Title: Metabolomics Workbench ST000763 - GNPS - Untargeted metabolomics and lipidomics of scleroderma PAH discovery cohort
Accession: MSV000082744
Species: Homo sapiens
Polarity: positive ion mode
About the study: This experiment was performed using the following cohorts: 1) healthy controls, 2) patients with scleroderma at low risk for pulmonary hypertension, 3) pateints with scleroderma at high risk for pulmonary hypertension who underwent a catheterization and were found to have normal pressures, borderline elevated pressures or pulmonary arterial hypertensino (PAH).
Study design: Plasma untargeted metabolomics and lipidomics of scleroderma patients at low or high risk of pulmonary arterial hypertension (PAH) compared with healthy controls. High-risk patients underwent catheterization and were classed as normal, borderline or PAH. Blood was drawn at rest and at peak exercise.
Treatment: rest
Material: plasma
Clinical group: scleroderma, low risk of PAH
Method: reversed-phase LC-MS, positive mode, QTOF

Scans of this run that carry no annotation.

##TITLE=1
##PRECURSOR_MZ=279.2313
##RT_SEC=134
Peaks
peak 98.976 100
peak 149.023 96
peak 159.033 76
peak 201.047 59
peak 158.997 58
peak 219.055 28
peak 219.090 20
peak 205.085 15
peak 121.028 8
peak 173.052 7
peak 219.014 5
peak 196.108 4

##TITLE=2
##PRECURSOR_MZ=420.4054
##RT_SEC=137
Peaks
peak 420.403 100
peak 88.114 86
peak 171.137 46
peak 403.307 45
peak 385.291 19
peak 313.002 18
peak 297.012 8
peak 129.053 7
peak 385.278 6
peak 325.040 5
peak 149.028 5
peak 403.134 5
peak 325.024 4
peak 84.079 4
peak 385.309 4
peak 88.077 4
peak 235.205 3

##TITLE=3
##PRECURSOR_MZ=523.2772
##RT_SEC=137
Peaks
peak 523.271 100
peak 469.412 23
peak 59.063 19
peak 184.074 10
peak 505.422 9
peak 506.387 6
peak 220.124 5
peak 331.149 5
peak 505.468 4
peak 505.442 4
peak 359.261 3
peak 59.089 3
peak 463.305 2
peak 263.237 1

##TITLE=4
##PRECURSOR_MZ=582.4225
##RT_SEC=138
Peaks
peak 524.370 100
peak 582.424 13
peak 184.074 11
peak 506.359 7

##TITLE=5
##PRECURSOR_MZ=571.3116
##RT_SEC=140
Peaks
peak 571.314 100
peak 59.064 11
peak 311.297 5
peak 554.341 4
peak 554.428 4
peak 500.466 3
peak 569.492 3
peak 215.126 2
peak 553.428 2
peak 526.370 1
peak 385.212 1

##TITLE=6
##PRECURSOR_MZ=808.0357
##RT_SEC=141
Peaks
peak 546.351 100
peak 808.029 23
peak 487.277 22

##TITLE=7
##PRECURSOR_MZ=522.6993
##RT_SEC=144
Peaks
peak 504.416 100
peak 184.072 73
peak 505.423 58
peak 88.114 52
peak 459.218 38
peak 468.393 30
peak 504.343 26
peak 487.410 18
peak 486.398 15
peak 104.109 15
peak 501.304 15
peak 460.217 14
peak 506.358 12
peak 277.185 11
peak 406.374 10
peak 492.298 10
peak 100.113 9
peak 491.788 9
peak 469.403 7
peak 125.001 7
peak 459.408 6
peak 392.350 6
peak 59.063 5
peak 500.809 5

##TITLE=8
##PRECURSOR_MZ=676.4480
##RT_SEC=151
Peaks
peak 616.175 100
peak 676.455 97
peak 184.073 24
peak 640.460 5

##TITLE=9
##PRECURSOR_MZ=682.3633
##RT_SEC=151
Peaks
peak 682.362 100
peak 637.305 27
peak 581.240 14
peak 525.180 3

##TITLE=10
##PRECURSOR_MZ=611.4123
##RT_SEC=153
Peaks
peak 611.413 100
peak 576.470 23
peak 594.492 9
peak 279.240 7
peak 524.369 6
peak 280.237 6
peak 540.445 4
peak 507.192 4
peak 558.451 4
peak 594.468 4
peak 593.467 4
peak 558.467 3
peak 551.325 2
peak 277.219 2
peak 355.064 2
peak 413.323 2
peak 219.179 2
peak 553.247 1
peak 278.229 1
peak 473.375 1
peak 262.217 1
peak 221.088 1
peak 576.502 1
peak 558.477 1
peak 553.272 1

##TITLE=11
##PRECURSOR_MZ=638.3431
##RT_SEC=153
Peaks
peak 582.245 100
peak 526.183 26
peak 581.241 16
peak 525.179 9
peak 621.306 8
peak 337.022 6
peak 393.086 6
peak 394.089 4
peak 470.120 4

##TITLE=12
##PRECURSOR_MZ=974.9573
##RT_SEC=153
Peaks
peak 637.305 100
peak 659.286 73
peak 974.957 63
peak 654.331 17
peak 581.240 15
peak 638.306 14
peak 660.289 6
peak 639.315 5

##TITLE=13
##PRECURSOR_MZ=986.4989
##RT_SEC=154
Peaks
peak 637.301 100
peak 682.362 80
peak 986.495 28
peak 654.334 20
peak 581.243 12
peak 638.310 6
peak 660.292 6
peak 683.370 5

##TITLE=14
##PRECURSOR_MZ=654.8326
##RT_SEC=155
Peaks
peak 637.304 100
peak 638.309 89
peak 581.242 54
peak 582.247 27
peak 525.180 16
peak 526.182 6
peak 337.024 6
peak 393.087 5

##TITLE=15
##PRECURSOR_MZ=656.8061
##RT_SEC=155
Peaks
peak 637.304 100
peak 639.311 98
peak 583.248 36
peak 581.240 36
peak 656.807 32
peak 640.315 28
peak 654.333 16
peak 582.247 10
peak 527.186 10
peak 525.180 9
peak 638.308 9
peak 584.252 7
peak 526.183 4

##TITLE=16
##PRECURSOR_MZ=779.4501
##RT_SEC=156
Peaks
peak 143.154 100
peak 779.451 34
peak 143.119 13
peak 719.296 6

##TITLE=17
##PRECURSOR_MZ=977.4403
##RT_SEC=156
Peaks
peak 659.287 100
peak 977.436 75
peak 660.290 6

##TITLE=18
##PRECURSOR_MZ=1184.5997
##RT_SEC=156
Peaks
peak 531.274 100
peak 1184.600 38
peak 548.300 11
peak 637.304 7
peak 397.201 5

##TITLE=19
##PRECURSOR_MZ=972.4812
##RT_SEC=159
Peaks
peak 637.304 100
peak 654.331 30
peak 972.481 23
peak 581.241 14
peak 638.308 9

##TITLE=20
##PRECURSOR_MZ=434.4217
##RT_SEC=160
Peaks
peak 88.113 100
peak 434.424 79
peak 417.229 11
peak 88.078 7

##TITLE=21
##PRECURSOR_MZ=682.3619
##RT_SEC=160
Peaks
peak 682.364 100
peak 637.305 21
peak 581.242 11
peak 525.177 2

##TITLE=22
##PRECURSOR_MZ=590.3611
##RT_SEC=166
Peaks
peak 531.271 100
peak 59.063 94
peak 119.086 22
peak 397.201 12
peak 263.128 8
peak 573.449 8
peak 60.066 7
peak 411.178 5
peak 133.065 4
peak 307.118 4

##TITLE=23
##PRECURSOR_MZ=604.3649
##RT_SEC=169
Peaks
peak 604.363 100
peak 74.098 17
peak 531.275 9
peak 324.283 4
peak 119.086 3
peak 544.379 3
peak 323.278 2
peak 559.310 2
peak 397.190 2
peak 88.115 1
peak 411.176 1
peak 519.406 1
peak 261.139 1
peak 587.400 1
peak 586.416 1
peak 323.266 1
peak 397.214 1
peak 184.071 1
peak 263.129 1
peak 544.357 1
peak 531.307 1

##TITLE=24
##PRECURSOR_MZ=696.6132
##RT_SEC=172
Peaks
peak 696.609 100
peak 100.113 13
peak 636.460 10
peak 581.537 6
peak 184.073 3
peak 281.247 3
peak 309.278 2
peak 317.271 2
peak 597.330 1
peak 83.087 1
peak 59.065 1
peak 679.518 1
peak 658.456 1
peak 636.382 1
peak 299.254 1
peak 579.519 1
peak 679.421 1
peak 679.489 1
peak 263.240 1
peak 356.217 1
peak 581.237 1

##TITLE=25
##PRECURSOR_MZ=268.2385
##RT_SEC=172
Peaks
peak 268.237 100
peak 143.156 63
peak 251.188 48
peak 152.107 39
peak 209.163 31
peak 126.091 26
peak 167.152 25
peak 84.084 23
peak 108.083 22
peak 125.106 17
peak 142.062 16
peak 250.183 14
peak 149.022 12
peak 226.092 11
peak 125.038 8
peak 185.166 8
peak 181.098 8
peak 59.053 8
peak 127.090 8
peak 251.150 7
peak 139.051 7
peak 226.193 7
peak 210.157 7
peak 117.091 6
peak 175.130 6
peak 156.048 6
peak 124.113 5
peak 226.113 5

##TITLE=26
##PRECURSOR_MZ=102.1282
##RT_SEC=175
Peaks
peak 102.130 100
peak 60.048 61
peak 60.084 27
peak 58.068 3
peak 74.099 3

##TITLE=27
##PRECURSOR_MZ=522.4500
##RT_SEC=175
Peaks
peak 505.425 100
peak 487.407 40
peak 469.397 32
peak 504.412 13
peak 184.074 8
peak 327.273 6
peak 393.301 5
peak 451.398 5
peak 131.086 4

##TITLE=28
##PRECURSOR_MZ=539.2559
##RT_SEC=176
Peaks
peak 539.255 100
peak 159.081 21
peak 522.428 18
peak 504.409 15
peak 175.014 7
peak 522.408 7
peak 483.188 6
peak 131.087 4
peak 479.257 4
peak 479.059 4
peak 144.057 3
peak 107.048 3
peak 253.117 3
peak 223.172 2
peak 373.103 2
peak 256.961 2
peak 317.209 1
peak 231.071 1
peak 77.035 1
peak 287.153 1
peak 483.224 1

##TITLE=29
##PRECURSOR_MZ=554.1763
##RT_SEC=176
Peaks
peak 371.101 100
peak 355.068 74
peak 554.177 30
peak 223.064 23
peak 281.051 22
peak 266.998 21
peak 537.149 10
peak 207.031 9
peak 519.133 6
peak 297.085 6
peak 420.182 6

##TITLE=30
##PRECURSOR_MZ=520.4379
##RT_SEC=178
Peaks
peak 503.406 100
peak 520.438 61
peak 485.404 29
peak 467.383 12
peak 467.400 12
peak 391.282 11
peak 279.226 11
peak 223.172 8
peak 503.303 7
peak 88.114 5
peak 163.147 5
peak 247.238 5
peak 355.266 4
peak 184.070 4
peak 133.100 4

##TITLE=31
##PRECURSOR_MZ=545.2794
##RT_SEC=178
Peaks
peak 435.170 100
peak 545.277 42
peak 229.002 37
peak 183.041 14
peak 379.107 12

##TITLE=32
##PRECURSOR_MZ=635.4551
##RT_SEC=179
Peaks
peak 635.457 100
peak 355.214 18
peak 553.251 13
peak 59.063 3
peak 337.208 2
peak 575.429 2
peak 575.227 1
peak 618.352 1
peak 88.112 1
peak 337.186 1
peak 532.288 1
peak 355.243 1

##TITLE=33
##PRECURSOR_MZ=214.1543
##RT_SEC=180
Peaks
peak 197.129 100
peak 214.158 95
peak 113.035 58
peak 127.086 31
peak 85.040 22
peak 155.081 21
peak 172.984 16
peak 84.085 6
peak 172.115 5
peak 60.084 5
peak 127.038 5
peak 113.079 4
peak 109.104 4
peak 101.108 4

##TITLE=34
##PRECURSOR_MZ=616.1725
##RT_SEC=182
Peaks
peak 616.172 100
peak 557.155 10
peak 599.510 4
peak 598.504 3
peak 581.496 2
peak 281.243 2
peak 317.270 2
peak 318.273 2
peak 199.019 2
peak 563.518 1
peak 319.278 1
peak 562.372 1
peak 544.167 1
peak 383.221 1
peak 598.492 1
peak 581.110 1
peak 300.256 1
peak 100.125 1
peak 283.267 1
peak 581.517 1
peak 563.487 1
peak 245.227 1

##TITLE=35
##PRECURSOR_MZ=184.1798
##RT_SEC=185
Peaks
peak 101.108 100
peak 84.083 49
peak 142.101 39
peak 59.065 38
peak 124.028 37
peak 83.000 33
peak 101.008 17
peak 139.109 6

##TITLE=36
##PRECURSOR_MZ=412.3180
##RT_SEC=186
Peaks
peak 352.311 100
peak 100.113 21
peak 412.315 18
peak 351.319 15
peak 371.186 14
peak 351.302 12
peak 275.258 9
peak 359.334 5
peak 395.351 5
peak 395.327 5
peak 330.246 4

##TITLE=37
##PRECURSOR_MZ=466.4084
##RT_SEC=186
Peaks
peak 466.404 100
peak 406.230 76
peak 449.386 50
peak 431.264 50
peak 431.347 37
peak 449.273 17
peak 448.302 14
peak 324.226 14
peak 413.329 13
peak 294.307 12
peak 239.145 10
peak 403.361 9
peak 413.237 9
peak 89.060 6
peak 425.122 6
peak 405.235 6
peak 425.309 5
peak 323.222 5
peak 346.188 4
peak 253.253 4
peak 449.354 4
peak 133.086 3
peak 162.980 3

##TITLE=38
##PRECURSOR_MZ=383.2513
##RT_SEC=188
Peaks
peak 323.225 100
peak 383.253 43

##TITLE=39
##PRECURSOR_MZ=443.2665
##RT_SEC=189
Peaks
peak 323.226 100
peak 309.209 32
peak 383.247 23

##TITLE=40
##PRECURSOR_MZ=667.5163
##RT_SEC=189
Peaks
peak 667.516 100
peak 309.209 23
peak 607.492 20
peak 323.225 19
peak 383.246 5

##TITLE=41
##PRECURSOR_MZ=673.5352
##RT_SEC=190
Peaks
peak 329.243 100
peak 673.531 53
peak 367.282 18
peak 389.261 5

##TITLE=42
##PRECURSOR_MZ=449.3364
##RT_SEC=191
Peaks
peak 449.341 100
peak 367.283 92
peak 59.063 43
peak 389.260 21
peak 315.227 7
peak 104.993 7
peak 432.343 6
peak 431.349 4
peak 407.260 4

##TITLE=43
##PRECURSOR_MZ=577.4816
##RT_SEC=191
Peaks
peak 577.477 100
peak 559.472 47
peak 405.374 9
peak 541.458 7
peak 419.390 7
peak 449.363 4
peak 523.448 4
peak 532.278 3
peak 463.371 2
peak 517.366 2
peak 279.232 2
peak 277.207 2

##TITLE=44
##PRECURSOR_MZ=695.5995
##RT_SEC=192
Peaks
peak 351.308 100
peak 695.598 37
peak 580.538 9
peak 350.303 6

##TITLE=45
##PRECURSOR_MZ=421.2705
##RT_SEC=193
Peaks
peak 421.271 100
peak 169.026 82
peak 113.000 19
peak 339.203 12
peak 321.147 4
peak 338.199 3
peak 326.040 3

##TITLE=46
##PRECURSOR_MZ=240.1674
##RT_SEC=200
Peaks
peak 127.087 100
peak 85.041 47
peak 240.169 37
peak 198.090 16
peak 198.123 15
peak 223.115 12
peak 149.025 11
peak 180.977 9
peak 164.081 8
peak 156.075 7
peak 84.083 7
peak 198.155 6
peak 195.123 6
peak 156.049 6
peak 163.072 6
peak 181.093 6
peak 139.011 5
peak 114.030 4
peak 133.082 4
peak 181.132 4
peak 157.135 4

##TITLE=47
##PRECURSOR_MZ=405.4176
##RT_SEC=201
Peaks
peak 405.420 100
peak 364.216 6
peak 387.337 5
peak 322.220 4
peak 237.228 4
peak 282.047 2
peak 362.201 2
peak 208.030 2
peak 363.217 1
peak 385.325 1
peak 322.141 1
peak 298.084 1
peak 387.317 1
peak 224.066 1
peak 322.239 1
peak 279.168 1
peak 88.113 1
peak 222.122 1
peak 388.178 1
peak 223.069 1
peak 149.030 1
peak 81.074 1
peak 136.054 1
peak 300.981 1
peak 281.060 1
peak 84.079 1
peak 282.056 1

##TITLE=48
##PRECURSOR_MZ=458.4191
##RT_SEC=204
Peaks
peak 88.113 100
peak 458.417 91
peak 398.296 33
peak 423.362 32
peak 88.074 16
peak 377.374 10
peak 395.376 9
peak 441.321 7
peak 441.380 7

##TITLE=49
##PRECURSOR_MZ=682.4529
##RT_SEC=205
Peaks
peak 682.448 100
peak 637.325 31
peak 665.347 26
peak 581.223 19
peak 531.275 19
peak 637.357 10
peak 237.167 8
peak 113.095 7
peak 59.063 7
peak 397.210 7
peak 411.167 6
peak 441.188 6
peak 119.087 5
peak 307.121 5
peak 133.061 4
peak 411.187 4
peak 118.122 3
peak 371.225 3
peak 637.279 2
peak 235.148 2
peak 237.157 1

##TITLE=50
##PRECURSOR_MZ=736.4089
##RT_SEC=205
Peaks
peak 736.412 100
peak 637.336 12
peak 100.111 6
peak 219.169 4
peak 413.266 3
peak 618.173 3
peak 445.204 2
peak 637.310 2
peak 439.186 2
peak 391.285 2
peak 551.272 1
peak 164.114 1
peak 163.107 1
peak 632.361 1

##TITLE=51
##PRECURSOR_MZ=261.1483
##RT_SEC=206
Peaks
peak 98.976 100
peak 160.043 63
peak 159.033 42
peak 99.980 40
peak 159.994 36
peak 201.067 35
peak 220.093 23
peak 219.118 15
peak 141.004 14
peak 244.136 12
peak 201.029 11
peak 201.085 11
peak 141.039 9
peak 88.111 7
peak 158.998 6
peak 140.006 5
peak 139.994 5
